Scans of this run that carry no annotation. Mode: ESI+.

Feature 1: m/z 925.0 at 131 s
m/z 247.9   4; 566.0   6; 567.0   2; 658.0   3; 676.0   2; 678.0   11; 679.0   3; 790.0   9; 791.0   7; 922.0   100; 922.2   2; 923.0   32

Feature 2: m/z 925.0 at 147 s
m/z 146.3   3; 235.0   3; 319.9   2; 320.9   3; 321.9   5; 341.9   2; 433.9   3; 453.9   3; 454.9   3; 546.0   6; 566.0   5; 567.0   3; 658.0   3; 659.0   3; 678.0   12; 679.0   3; 680.0   3; 790.0   17; 791.0   5; 922.0   100; 923.0   53; 925.0   3

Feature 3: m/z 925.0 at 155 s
m/z 229.9   4; 238.9   3; 245.9   3; 247.9   3; 320.0   2; 321.9   4; 339.9   3; 433.9   4; 453.9   4; 454.9   3; 524.0   3; 544.0   3; 566.0   12; 658.0   3; 678.0   11; 679.0   6; 790.0   16; 791.0   7; 808.0   2; 922.0   100; 922.2   2; 923.0   36

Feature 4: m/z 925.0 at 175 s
m/z 178.0   3; 229.9   2; 247.9   3; 250.9   5; 257.0   2; 319.9   2; 321.9   3; 341.9   2; 342.9   3; 453.9   6; 454.9   3; 566.0   6; 566.9   3; 656.0   2; 658.0   4; 678.0   14; 679.0   4; 680.0   2; 790.0   15; 791.0   7; 922.0   100; 923.0   44

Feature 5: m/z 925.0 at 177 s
m/z 176.0   3; 239.0   2; 247.9   3; 320.9   3; 321.9   4; 339.9   3; 341.9   3; 351.0   2; 431.9   2; 433.9   4; 453.9   5; 564.0   4; 566.0   5; 678.0   11; 679.0   5; 790.0   11; 791.0   5; 808.0   2; 920.5   2; 922.0   100; 922.2   3; 923.0   51

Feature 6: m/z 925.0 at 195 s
m/z 257.0   4; 259.0   3; 319.9   4; 321.9   3; 341.9   2; 433.9   2; 546.0   2; 566.0   6; 567.0   3; 678.0   9; 679.0   4; 680.0   2; 790.0   12; 791.0   3; 808.0   2; 809.0   2; 902.0   2; 922.0   100; 923.0   40

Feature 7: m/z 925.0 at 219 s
m/z 247.9   3; 249.0   2; 321.9   3; 341.9   2; 342.9   3; 433.9   3; 453.9   4; 566.0   5; 567.0   4; 678.0   10; 679.0   8; 790.0   15; 791.0   4; 808.0   2; 922.0   100; 923.0   34

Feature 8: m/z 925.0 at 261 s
m/z 247.9   3; 321.9   6; 340.9   2; 343.9   3; 434.0   3; 453.9   2; 454.9   2; 546.0   6; 566.0   3; 567.0   2; 656.0   2; 678.0   9; 679.0   4; 790.0   13; 791.0   6; 922.0   100; 922.9   2; 923.0   37

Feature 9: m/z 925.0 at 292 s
m/z 176.0   3; 249.9   2; 259.9   3; 319.9   3; 321.9   4; 371.0   2; 433.9   3; 452.0   2; 454.9   6; 546.0   3; 566.0   7; 566.9   3; 567.0   3; 658.0   2; 678.0   12; 679.0   2; 790.0   18; 791.0   8; 920.8   3; 922.0   100; 922.1   4; 923.0   40

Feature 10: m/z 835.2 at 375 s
m/z 139.0   25; 163.0   100; 164.0   26; 165.1   32; 247.1   55; 248.1   21; 271.1   53; 272.1   18; 273.1   56; 274.1   17; 299.1   16; 301.1   33; 391.1   15; 403.1   37; 435.1   20; 437.1   22; 438.1   15; 463.1   26; 464.1   18; 529.1   20; 571.1   48; 572.1   16

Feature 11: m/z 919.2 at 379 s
m/z 186.0   8; 247.9   11; 249.9   8; 250.9   22; 259.9   12; 320.9   9; 321.9   11; 375.1   8; 431.9   8; 454.0   20; 515.2   9; 544.0   9; 564.0   9; 566.0   36; 567.0   14; 658.0   21; 676.0   17; 678.0   55; 790.0   100; 791.0   11; 794.6   10; 808.0   10

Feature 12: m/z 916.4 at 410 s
m/z 166.1   34; 198.1   34; 202.1   59; 226.1   44; 233.1   32; 259.1   34; 261.1   33; 276.1   30; 297.1   33; 300.1   31; 311.2   31; 319.9   33; 416.2   44; 423.2   32; 501.2   61; 502.2   36; 520.2   38; 521.2   32; 566.0   28; 707.4   30; 790.0   72; 916.4   100

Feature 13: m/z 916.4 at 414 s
m/z 184.2   44; 216.1   45; 226.1   48; 248.1   56; 279.3   60; 320.9   55; 321.9   53; 340.2   47; 375.1   43; 391.9   51; 394.1   51; 416.2   49; 479.7   53; 484.8   45; 501.2   54; 562.1   48; 564.0   54; 566.0   100; 615.3   47; 707.4   44; 789.7   43; 790.0   61

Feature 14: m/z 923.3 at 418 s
m/z 176.0   8; 229.9   10; 299.9   8; 321.9   12; 339.9   8; 341.9   7; 377.1   7; 413.9   7; 433.9   11; 454.0   13; 524.0   7; 546.0   8; 566.0   34; 567.0   9; 658.0   18; 659.0   6; 678.0   48; 679.0   11; 696.0   9; 790.0   56; 791.0   9; 923.0   100

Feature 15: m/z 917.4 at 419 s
m/z 110.1   22; 136.3   18; 166.1   17; 205.1   16; 207.1   31; 215.1   23; 235.1   17; 321.9   26; 344.0   18; 347.0   18; 397.2   16; 424.7   20; 431.9   19; 436.9   17; 454.0   40; 506.1   18; 530.5   19; 566.0   52; 592.6   17; 629.6   18; 678.0   63; 790.0   100

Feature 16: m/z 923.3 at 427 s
m/z 243.1   8; 259.1   6; 321.9   12; 327.6   7; 431.1   9; 433.9   7; 434.9   7; 452.9   7; 453.9   12; 454.9   7; 529.4   6; 544.0   8; 564.0   7; 566.0   34; 658.0   13; 678.0   40; 679.0   14; 749.9   7; 790.0   51; 791.0   11; 808.0   7; 923.0   100

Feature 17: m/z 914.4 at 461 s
m/z 136.1   14; 196.1   17; 207.1   26; 209.1   12; 222.7   12; 231.1   26; 235.1   30; 261.1   22; 268.2   12; 293.2   12; 294.1   13; 338.2   19; 395.2   14; 499.2   20; 500.2   20; 504.2   15; 679.3   12; 705.3   21; 706.3   13; 849.7   12; 886.4   20; 914.4   100

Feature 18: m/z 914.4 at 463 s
m/z 110.1   17; 136.0   15; 156.1   13; 200.1   18; 214.1   26; 233.1   26; 235.1   28; 259.1   18; 276.1   21; 286.1   15; 310.2   15; 338.2   20; 423.2   22; 499.2   48; 500.2   16; 501.2   15; 520.2   19; 596.3   16; 705.3   15; 733.3   16; 887.4   14; 914.4   100

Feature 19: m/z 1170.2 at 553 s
m/z 135.0   7; 167.8   9; 207.1   6; 242.4   7; 244.4   6; 249.2   100; 250.0   8; 250.2   17; 338.8   5; 394.0   5; 437.1   5; 513.1   6; 586.8   6; 602.7   9; 615.4   6; 685.8   6; 718.1   5; 746.1   5; 773.0   5; 781.3   9; 944.0   12; 1009.8   8

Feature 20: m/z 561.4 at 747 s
m/z 108.7   8; 123.2   8; 128.1   6; 197.1   7; 220.9   7; 270.3   9; 292.5   5; 293.2   7; 310.4   7; 343.2   7; 358.3   6; 360.4   6; 361.3   6; 422.4   5; 429.5   7; 430.4   8; 432.4   5; 435.5   8; 552.8   6; 558.8   8; 559.5   10; 561.4   100

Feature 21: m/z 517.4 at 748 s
m/z 113.8   7; 218.2   9; 225.1   8; 226.9   9; 236.8   7; 243.8   7; 244.2   7; 279.5   8; 302.3   6; 303.2   6; 328.3   8; 332.8   6; 341.0   8; 346.3   6; 357.2   9; 365.3   9; 388.1   8; 407.2   7; 514.7   7; 515.4   6; 517.4   100; 517.5   6

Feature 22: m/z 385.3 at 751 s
m/z 99.7   7; 102.9   5; 167.1   7; 181.1   5; 218.8   8; 227.0   6; 257.1   4; 280.9   6; 295.4   8; 296.3   5; 324.3   5; 342.7   8; 383.2   5; 385.1   5; 385.3   100

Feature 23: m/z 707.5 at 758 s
m/z 159.0   6; 163.0   7; 227.0   12; 229.0   6; 265.1   6; 303.1   6; 308.0   9; 320.9   6; 334.2   6; 348.1   7; 365.9   8; 371.2   7; 389.2   6; 404.2   6; 487.4   6; 523.2   6; 535.3   7; 673.5   6; 702.6   9; 704.7   6; 707.5   100; 707.6   6

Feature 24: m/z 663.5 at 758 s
m/z 130.0   6; 159.0   6; 181.2   5; 186.9   8; 227.0   7; 243.1   8; 252.9   7; 274.9   5; 307.3   7; 308.8   5; 320.9   6; 351.3   7; 434.9   6; 462.2   6; 481.3   9; 550.1   6; 593.4   5; 609.8   6; 650.6   6; 661.5   7; 663.2   8; 663.5   100

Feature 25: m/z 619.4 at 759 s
m/z 130.0   4; 144.1   4; 159.0   4; 224.1   6; 262.9   5; 266.0   4; 331.2   4; 375.1   5; 393.2   4; 424.3   4; 445.3   4; 460.4   4; 463.7   5; 465.3   4; 488.2   4; 512.6   4; 531.3   4; 532.8   4; 544.3   4; 572.3   5; 581.7   4; 619.4   100

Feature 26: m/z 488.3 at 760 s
m/z 177.1   24; 216.9   20; 227.0   26; 279.2   23; 282.2   39; 296.4   20; 335.6   21; 343.1   30; 351.2   25; 352.9   28; 389.3   24; 453.3   36; 479.8   23; 486.4   20; 486.4   22; 486.5   30; 488.2   21; 488.3   26; 488.3   100

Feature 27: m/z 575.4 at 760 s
m/z 159.0   8; 175.0   11; 199.2   10; 227.0   13; 239.1   10; 242.9   9; 293.0   9; 345.2   10; 347.1   11; 369.2   7; 371.2   8; 509.4   8; 532.2   7; 533.3   9; 541.3   8; 543.0   8; 572.5   7; 573.3   9; 573.4   13; 575.4   100; 575.6   8; 575.7   9

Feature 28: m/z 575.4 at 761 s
m/z 117.4   3; 138.1   2; 142.1   3; 227.0   2; 301.2   3; 301.2   4; 346.8   3; 365.2   2; 372.2   3; 399.4   3; 421.7   3; 451.9   3; 456.4   3; 482.5   3; 527.9   2; 538.9   3; 572.8   3; 573.3   2; 573.4   3; 573.5   3; 575.2   2; 575.4   100

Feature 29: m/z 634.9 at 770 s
m/z 98.2   11; 140.0   11; 159.0   62; 165.8   11; 185.1   10; 223.7   10; 227.0   100; 294.7   11; 352.3   11; 362.9   16; 430.9   12; 545.7   11; 554.4   10; 581.5   12; 631.4   11; 632.1   12; 633.1   12; 633.3   21; 634.5   15; 634.6   10; 634.9   18; 635.1   34

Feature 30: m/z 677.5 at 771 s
m/z 107.0   7; 127.5   6; 148.1   6; 149.1   6; 159.0   11; 277.1   8; 320.2   7; 339.2   6; 351.2   6; 363.9   8; 365.3   6; 387.4   6; 498.1   6; 565.3   6; 580.5   6; 603.5   6; 642.4   6; 644.9   7; 662.5   6; 675.4   6; 677.1   7; 677.5   100

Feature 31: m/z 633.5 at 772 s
m/z 126.1   3; 144.1   4; 147.0   4; 151.0   3; 159.0   19; 161.4   4; 187.6   4; 227.0   13; 360.2   4; 430.9   4; 437.2   3; 500.9   4; 577.3   4; 589.5   4; 600.9   6; 630.4   4; 631.1   6; 631.3   4; 633.1   4; 633.2   3; 633.4   5; 633.5   100

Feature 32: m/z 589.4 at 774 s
m/z 184.9   5; 193.1   4; 200.9   5; 247.0   4; 253.9   4; 289.9   4; 345.3   4; 355.1   4; 394.0   4; 515.4   4; 530.3   4; 542.6   4; 547.2   4; 554.9   5; 555.3   5; 581.4   5; 586.5   4; 587.5   4; 587.5   12; 589.1   5; 589.3   6; 589.4   100

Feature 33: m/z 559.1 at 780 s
m/z 120.1   6; 149.6   6; 216.9   5; 221.9   6; 223.1   7; 227.0   9; 227.9   6; 246.0   6; 289.1   6; 327.3   6; 345.4   6; 362.3   5; 409.8   6; 413.3   6; 461.2   5; 501.1   6; 540.2   6; 545.3   6; 557.4   5; 559.1   100; 559.4   17; 559.5   8

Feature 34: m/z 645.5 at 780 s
m/z 198.8   8; 214.1   6; 226.9   7; 248.9   6; 283.3   7; 283.9   8; 284.9   6; 371.2   13; 376.3   6; 379.9   7; 386.9   8; 393.0   8; 394.2   7; 407.3   7; 445.2   7; 475.2   8; 561.9   7; 585.5   6; 623.9   6; 642.4   7; 642.9   7; 645.5   100

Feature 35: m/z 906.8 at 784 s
m/z 111.3   12; 121.5   8; 130.1   12; 133.1   10; 136.2   8; 150.2   10; 152.4   9; 159.0   17; 160.4   11; 227.0   100; 227.9   8; 228.0   17; 254.9   12; 294.9   14; 362.9   38; 363.9   9; 430.8   8; 430.9   22; 459.4   9; 503.2   9; 583.3   8; 803.9   9

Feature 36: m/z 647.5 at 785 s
m/z 170.2   10; 176.1   7; 184.9   7; 227.0   7; 240.0   8; 249.1   9; 301.2   23; 337.9   7; 371.2   10; 386.2   10; 448.1   9; 454.2   8; 510.3   8; 517.4   7; 518.1   7; 526.4   9; 607.4   9; 612.6   8; 644.8   9; 644.9   8; 645.5   12; 647.5   100

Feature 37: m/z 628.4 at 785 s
m/z 108.6   12; 135.5   12; 226.9   12; 291.2   9; 427.2   11; 429.8   10; 463.2   10; 467.3   9; 487.3   11; 541.5   9; 560.4   10; 563.3   9; 572.4   10; 612.5   9; 625.6   9; 626.4   10; 626.4   10; 626.5   11; 628.2   11; 628.3   9; 628.4   100; 628.8   9

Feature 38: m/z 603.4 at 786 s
m/z 135.0   6; 149.1   7; 195.0   6; 198.0   8; 211.0   8; 227.0   7; 232.2   6; 243.1   6; 267.0   7; 271.2   6; 291.9   8; 343.5   7; 391.6   6; 466.3   8; 467.2   6; 483.4   6; 550.1   6; 569.4   6; 586.5   7; 600.5   6; 601.5   12; 603.4   100

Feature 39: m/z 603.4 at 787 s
m/z 129.0   7; 144.0   9; 153.5   6; 185.9   7; 195.0   6; 198.0   7; 215.2   7; 226.2   6; 227.0   7; 311.1   6; 329.2   6; 357.8   8; 433.4   6; 463.3   7; 537.4   7; 543.4   6; 550.1   6; 562.7   9; 569.4   8; 599.6   8; 603.4   100; 603.5   14

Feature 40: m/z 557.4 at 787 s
m/z 138.5   21; 149.1   24; 201.9   27; 216.9   28; 226.9   30; 250.5   31; 301.2   100; 301.3   24; 302.2   23; 319.2   22; 383.5   20; 475.4   29; 488.3   22; 489.3   21; 499.3   30; 513.5   25; 525.3   22; 541.4   26; 553.4   25; 557.4   87; 557.5   21; 557.6   29

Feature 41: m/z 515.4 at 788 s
m/z 108.0   8; 145.1   6; 159.0   6; 184.9   6; 185.0   7; 205.0   6; 227.0   9; 228.3   6; 241.0   6; 242.8   6; 265.1   6; 278.6   7; 311.5   6; 329.1   8; 431.2   6; 432.2   7; 459.8   7; 477.2   6; 513.4   28; 515.1   8; 515.2   6; 515.4   100

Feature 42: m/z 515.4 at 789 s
m/z 108.0   4; 176.1   5; 229.1   9; 264.3   4; 281.1   4; 285.1   4; 318.8   4; 336.8   4; 351.7   5; 375.0   5; 381.3   4; 392.0   6; 416.2   7; 471.2   5; 471.8   4; 486.8   4; 490.4   4; 495.7   5; 513.4   23; 515.2   9; 515.3   5; 515.4   100

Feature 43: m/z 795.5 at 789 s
m/z 98.6   12; 105.2   13; 109.1   14; 119.1   13; 151.1   12; 159.0   14; 194.3   13; 226.9   28; 243.1   16; 252.9   18; 414.8   11; 430.9   12; 456.9   19; 517.3   33; 519.3   48; 520.3   33; 540.9   12; 647.5   12; 760.0   19; 763.5   12; 793.5   13; 795.5   100

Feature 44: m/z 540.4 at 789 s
m/z 113.3   9; 130.0   9; 159.0   14; 199.1   13; 200.9   22; 201.1   9; 222.8   8; 226.9   8; 249.1   8; 266.0   10; 269.0   8; 271.0   9; 284.3   10; 339.4   8; 355.1   10; 361.2   9; 409.3   20; 440.8   8; 505.8   9; 538.5   10; 540.4   100; 540.6   8

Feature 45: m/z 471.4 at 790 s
m/z 105.8   5; 116.1   4; 130.0   4; 172.1   3; 201.0   3; 231.1   3; 281.0   4; 291.9   4; 291.9   3; 323.9   3; 326.0   4; 334.6   3; 335.8   5; 342.6   3; 351.9   3; 365.9   3; 367.6   4; 401.3   3; 469.1   3; 469.4   34; 471.4   100; 471.5   3

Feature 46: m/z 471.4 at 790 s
m/z 130.0   7; 131.6   6; 151.2   4; 172.1   6; 172.1   6; 181.4   4; 198.0   6; 249.7   5; 253.9   5; 262.5   7; 417.7   5; 469.4   24; 469.7   5; 471.0   4; 471.4   100

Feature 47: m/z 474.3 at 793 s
m/z 109.1   8; 124.5   9; 172.1   11; 173.1   7; 174.1   7; 182.9   8; 185.9   6; 201.0   11; 273.2   8; 287.0   7; 339.2   7; 399.2   7; 402.8   10; 438.3   7; 443.3   9; 471.3   9; 472.3   7; 472.4   14; 472.5   8; 474.2   11; 474.3   19; 474.3   100

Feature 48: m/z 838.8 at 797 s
m/z 134.9   7; 155.6   9; 158.5   7; 159.0   24; 198.0   7; 200.9   7; 227.0   100; 227.9   7; 228.0   7; 229.0   7; 247.4   8; 294.9   25; 336.9   7; 350.5   7; 362.3   8; 362.9   47; 430.9   28; 447.9   10; 537.3   7; 838.6   15; 838.6   9; 838.6   25

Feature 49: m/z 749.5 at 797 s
m/z 108.0   9; 119.1   9; 129.0   9; 176.0   8; 191.0   11; 243.9   9; 252.9   9; 268.6   12; 308.1   8; 315.9   9; 352.9   9; 365.9   10; 381.3   11; 383.2   8; 386.9   10; 389.3   10; 409.2   13; 710.4   14; 739.0   9; 747.6   9; 749.2   9; 749.5   100

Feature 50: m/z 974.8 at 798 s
m/z 137.0   6; 156.6   6; 159.0   12; 166.1   6; 212.2   7; 227.0   100; 240.2   8; 243.9   6; 294.9   10; 305.0   6; 306.9   8; 347.9   7; 362.9   36; 368.3   6; 429.6   6; 430.9   30; 437.2   6; 498.9   28; 566.9   11; 634.9   7; 702.9   8; 745.1   7

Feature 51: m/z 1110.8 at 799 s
m/z 109.7   12; 159.0   45; 172.1   11; 172.3   15; 227.0   100; 227.9   15; 229.0   13; 294.9   15; 301.2   11; 336.9   12; 362.9   53; 386.2   14; 426.1   12; 430.9   73; 465.2   12; 498.9   23; 541.9   13; 643.1   11; 702.8   12; 740.2   11; 770.8   19; 906.9   12

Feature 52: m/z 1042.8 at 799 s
m/z 159.0   11; 198.0   8; 227.0   100; 243.9   9; 266.0   13; 271.0   8; 283.0   9; 294.9   39; 348.2   9; 362.9   30; 430.3   9; 430.9   27; 461.9   9; 498.9   26; 511.9   10; 519.9   9; 566.9   22; 567.9   9; 593.1   9; 634.9   18; 702.9   8; 770.9   10

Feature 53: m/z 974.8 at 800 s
m/z 137.6   8; 142.7   10; 159.0   24; 173.7   8; 187.7   8; 216.9   9; 227.0   100; 294.9   18; 312.3   8; 319.9   8; 335.2   8; 336.9   8; 362.6   8; 362.9   47; 404.9   11; 425.1   7; 430.9   38; 431.9   9; 559.5   8; 579.9   7; 702.9   10; 826.8   9

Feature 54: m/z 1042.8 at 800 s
m/z 134.2   11; 227.0   100; 228.0   24; 234.4   10; 242.9   12; 266.0   16; 294.9   11; 329.9   11; 333.9   13; 362.9   54; 371.2   11; 430.5   11; 430.9   73; 498.9   15; 521.2   10; 540.9   12; 566.9   36; 568.0   12; 634.9   16; 702.8   12; 702.9   19; 905.1   12

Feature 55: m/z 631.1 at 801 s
m/z 159.0   41; 209.7   11; 223.1   14; 224.1   9; 227.0   100; 294.9   17; 299.1   9; 317.0   10; 355.1   24; 362.9   14; 448.2   10; 553.8   9; 556.8   10; 568.8   11; 594.9   10; 602.0   9; 628.4   18; 628.9   9; 629.4   9; 630.9   9; 631.1   29; 631.4   18

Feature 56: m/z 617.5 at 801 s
m/z 130.0   10; 162.0   10; 173.1   9; 184.9   11; 198.0   10; 215.7   9; 226.9   14; 236.2   9; 280.1   9; 283.3   8; 352.4   8; 361.0   9; 385.2   8; 397.3   8; 421.6   11; 495.3   10; 582.9   10; 584.9   9; 615.1   17; 615.9   8; 617.5   100; 617.9   8

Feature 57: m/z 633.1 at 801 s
m/z 100.0   3; 117.4   3; 157.4   3; 159.0   14; 219.6   4; 227.0   37; 228.0   5; 291.9   3; 365.3   3; 430.9   3; 473.9   4; 589.7   3; 592.8   3; 601.4   3; 608.8   3; 616.5   3; 630.6   3; 631.4   5; 633.0   3; 633.0   3; 633.2   100; 633.4   3

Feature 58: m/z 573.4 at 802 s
m/z 129.0   6; 130.0   6; 131.0   7; 171.0   6; 195.1   8; 226.9   9; 227.3   6; 242.9   7; 257.7   7; 268.5   6; 299.9   6; 301.2   8; 325.9   6; 359.7   6; 366.8   6; 371.2   8; 373.1   7; 475.4   6; 487.1   6; 540.9   6; 562.7   7; 573.4   100

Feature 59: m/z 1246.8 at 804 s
m/z 130.0   9; 155.3   10; 159.0   14; 184.1   8; 198.0   10; 227.0   100; 227.9   10; 242.9   11; 362.9   29; 363.3   9; 371.2   10; 403.3   9; 404.9   12; 425.3   11; 430.9   20; 498.9   15; 566.9   15; 627.9   10; 634.9   17; 702.8   12; 896.4   10; 1231.7   9

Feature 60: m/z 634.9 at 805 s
m/z 96.1   5; 133.2   4; 159.0   48; 214.7   4; 219.1   4; 226.9   100; 227.0   5; 230.9   5; 271.6   5; 274.3   5; 294.9   5; 362.9   11; 415.2   5; 430.9   8; 479.2   4; 564.6   5; 566.3   5; 589.5   5; 615.4   5; 632.1   12; 633.1   16; 635.1   12

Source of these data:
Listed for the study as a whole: Coussarea curvigemmia, Faramea occidentalis, Palicourea guianensis, Psychotria acuminata
Instrument: impact
Preparation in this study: Plant extracts analysed at 10x, 20x or 100x dilution by LC-MS/MS on a Bruker impact QTOF.
Dose: 100x dilution
Material: plant extract
Study: Psychotria Plant Extracts
Accession: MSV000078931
